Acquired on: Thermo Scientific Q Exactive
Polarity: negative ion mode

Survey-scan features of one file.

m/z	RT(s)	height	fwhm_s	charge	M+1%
220.949	734	4.3e5	22	-	-
255.233	734	4.0e5	77	-	-
221.159	734	3.7e5	18	-	-
212.068	734	2.6e5	24	-	-
165.019	734	2.4e5	8	-	-
167.135	734	1.9e5	17	-	-
105.072	734	1.6e5	17	-	-
243.081	734	1.4e5	24	-	-
152.046	734	1.4e5	27	-	-
223.157	734	1.3e5	11	-	-
149.113	734	1.2e5	17	-	-
157.087	734	1.0e5	155	-	-
168.041	734	9.2e4	26	-	-
181.054	734	7.0e4	24	-	-
331.181	734	6.3e4	6	-	-
225.015	734	5.4e4	10	-	-
216.830	734	4.9e4	25	-	-
91.003	734	4.9e4	6	-	-
400.155	734	4.3e4	11	-	-
389.291	734	4.2e4	17	-	-
171.102	736	1.1e5	146	-	-
378.913	736	9.6e4	20	-	-
373.125	736	8.0e4	8	-	-
376.142	736	5.3e4	11	-	-
411.135	736	5.0e4	11	-	-
137.035	736	5.0e4	38	-	-
120.987	736	4.7e4	25	-	-
166.026	736	4.2e4	18	-	-
220.147	736	4.2e4	27	-	-
72.993	737	4.3e5	16	-	-
322.144	737	1.1e5	10	-	-
158.939	737	1.1e5	17	-	-
248.196	737	1.1e5	14	-	-
379.382	737	9.8e4	21	-	-
108.029	737	8.2e4	21	-	-
136.863	737	8.1e4	7	-	-
305.023	737	7.2e4	41	-	-
122.024	737	3.9e4	14	-	-
262.123	739	1.1e5	10	-	-
298.099	739	6.4e4	10	-	-
